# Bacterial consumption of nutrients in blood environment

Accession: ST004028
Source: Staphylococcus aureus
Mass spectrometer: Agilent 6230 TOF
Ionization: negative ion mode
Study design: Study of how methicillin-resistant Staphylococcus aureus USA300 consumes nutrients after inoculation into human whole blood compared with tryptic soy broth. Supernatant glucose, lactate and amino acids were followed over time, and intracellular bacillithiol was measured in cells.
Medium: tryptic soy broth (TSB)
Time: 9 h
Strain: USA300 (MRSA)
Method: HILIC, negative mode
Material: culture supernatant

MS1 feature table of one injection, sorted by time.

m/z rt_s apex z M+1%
345.151 765 1.0e4 - -
542.238 765 9.5e3 - -
884.447 765 7.9e3 - -
883.411 765 7.6e3 - -
950.360 765 5.4e3 - -
509.279 766 2.5e4 - -
418.131 766 2.2e4 - -
586.391 766 1.8e4 - -
435.244 766 1.5e4 1 25
1158.092 766 1.3e4 1 31
350.143 766 1.0e4 - -
557.293 766 8.4e3 - -
639.294 766 6.5e3 1 45
537.299 766 6.3e3 - -
431.217 767 4.4e4 - -
530.294 767 3.2e4 - -
381.224 767 2.7e4 - -
374.068 767 2.2e4 - -
473.307 767 1.9e4 - -
475.287 767 1.8e4 - -
422.252 767 1.7e4 - -
154.972 767 1.6e4 - -
433.214 767 1.6e4 - -
417.201 767 1.5e4 - -
511.276 767 1.4e4 - -
375.064 767 1.2e4 - -
531.279 767 1.0e4 - -
369.188 767 9.0e3 - -
374.239 767 6.9e3 - -
633.342 767 6.1e3 - -
386.275 767 5.9e3 - -
479.273 767 5.9e3 - -
410.216 768 3.8e4 1 23
309.169 768 2.4e4 - -
446.192 768 2.1e4 - -
273.192 768 2.0e4 - -
579.324 768 1.4e4 - -
409.168 768 1.3e4 - -
606.289 768 1.1e4 - -
628.272 768 1.1e4 - -
408.235 768 8.9e3 - -
311.166 768 8.0e3 - -
448.189 768 7.6e3 - -
380.205 768 6.4e3 - -
772.402 768 5.8e3 - -
204.969 769 1.4e4 - -
550.253 769 1.0e4 - -
366.190 769 6.8e3 - -
134.868 770 2.4e4 - -
528.269 770 1.3e4 1 37
90.135 770 1.1e4 - -
581.288 770 8.8e3 - -
270.955 770 7.8e3 - -
572.321 770 6.0e3 - -
170.833 771 2.7e4 - -
172.830 771 2.2e4 - -
168.835 771 1.8e4 - -
210.961 771 1.1e4 - -
174.828 771 9.7e3 - -
758.439 771 6.5e3 - -
501.259 771 6.1e3 - -
805.431 772 2.0e4 1 44
677.371 772 5.8e3 - -
574.191 773 1.6e4 - -
210.957 773 1.1e4 - -
754.331 773 9.7e3 1 53
705.230 773 7.1e3 1 50
388.175 773 6.6e3 - -
576.190 773 6.5e3 - -
584.221 773 6.5e3 - -
228.977 775 2.5e4 - -
296.979 775 5.5e3 - -
757.455 776 7.3e3 - -
154.913 776 5.4e3 - -
399.235 778 7.1e3 - -
663.267 778 6.7e3 1 47
485.226 779 1.7e4 1 22
838.453 779 7.6e3 2 153
1011.509 780 1.9e4 1 77
1033.489 780 1.2e4 - -
323.071 780 6.6e3 - -
171.065 781 5.5e3 - -
745.446 783 5.6e3 - -
781.423 784 1.5e4 1 47
1037.997 784 6.8e3 - -
757.446 786 3.0e4 1 43
885.505 786 6.1e3 1 69
592.275 786 5.5e3 2 98
232.941 787 6.7e3 - -
168.948 788 1.7e4 - -
152.979 788 7.7e3 - -
196.943 789 3.0e4 - -
264.937 789 1.3e4 - -
622.285 789 8.4e3 1 38
407.168 789 5.6e3 - -
246.959 790 2.3e4 - -
198.943 790 1.1e4 - -
1021.624 790 7.7e3 - -
324.941 791 2.4e4 1 15
258.953 791 1.9e4 - -
